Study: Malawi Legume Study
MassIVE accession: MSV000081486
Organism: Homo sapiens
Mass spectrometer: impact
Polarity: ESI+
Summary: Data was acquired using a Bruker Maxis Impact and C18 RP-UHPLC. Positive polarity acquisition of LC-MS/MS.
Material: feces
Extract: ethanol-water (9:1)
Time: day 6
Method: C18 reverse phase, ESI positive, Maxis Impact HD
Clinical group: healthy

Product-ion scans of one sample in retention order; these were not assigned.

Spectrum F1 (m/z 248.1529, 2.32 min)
peaks = {118.088: 16, 119.045: 11, 129.141: 12, 155.114: 23, 197.092: 13, 225.093: 72, 226.097: 18, 229.204: 15, 230.205: 12, 248.153: 100}

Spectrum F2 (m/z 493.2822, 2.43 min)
peaks = {112.113: 19, 119.051: 17, 177.010: 10, 229.202: 12, 265.088: 16, 266.088: 17, 291.758: 11, 313.237: 11, 466.264: 13, 493.287: 100}

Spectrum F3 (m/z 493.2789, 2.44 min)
peaks = {119.050: 5, 126.102: 4, 230.206: 5, 251.071: 8, 265.086: 15, 266.084: 5, 455.125: 4, 464.250: 4, 464.274: 5, 493.277: 100}

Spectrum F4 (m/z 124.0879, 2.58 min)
peaks = {99.949: 11, 124.086: 100}

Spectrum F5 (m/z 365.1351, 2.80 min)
peaks = {143.123: 10, 153.002: 10, 172.970: 10, 173.125: 19, 186.943: 7, 263.135: 11, 266.147: 8, 267.038: 9, 339.076: 11, 365.136: 100}

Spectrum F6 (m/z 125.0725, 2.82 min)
peaks = {84.961: 86, 97.966: 42, 98.976: 36, 102.968: 46, 114.126: 40, 118.035: 62, 120.980: 58, 125.071: 100}

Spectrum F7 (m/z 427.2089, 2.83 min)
peaks = {139.061: 9, 183.162: 11, 187.159: 8, 244.120: 8, 259.137: 9, 263.911: 8, 303.132: 84, 304.135: 25, 425.197: 19, 427.207: 100}

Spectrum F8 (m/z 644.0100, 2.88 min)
peaks = {282.078: 9, 349.207: 9, 353.052: 11, 416.090: 10, 424.953: 9, 485.724: 10, 612.438: 9, 615.628: 10, 641.322: 9, 644.009: 100}

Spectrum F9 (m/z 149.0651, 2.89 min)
peaks = {98.975: 40, 104.009: 35, 105.031: 100, 106.037: 40, 110.011: 37, 127.991: 40, 128.015: 34, 130.031: 37, 137.025: 49, 138.025: 41}

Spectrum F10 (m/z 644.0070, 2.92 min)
peaks = {137.058: 9, 144.062: 9, 261.033: 8, 270.984: 8, 271.036: 8, 322.657: 9, 541.412: 9, 550.936: 8, 602.197: 9, 644.011: 100}

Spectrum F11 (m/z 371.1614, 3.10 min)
peaks = {165.062: 8, 209.119: 8, 230.147: 7, 241.092: 10, 246.929: 8, 256.006: 8, 291.171: 7, 348.004: 9, 348.728: 10, 371.160: 100}

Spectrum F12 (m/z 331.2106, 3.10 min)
peaks = {95.075: 8, 105.034: 7, 120.082: 17, 149.059: 100, 149.093: 8, 232.998: 11, 240.019: 7, 294.016: 8, 329.180: 14, 331.211: 43}
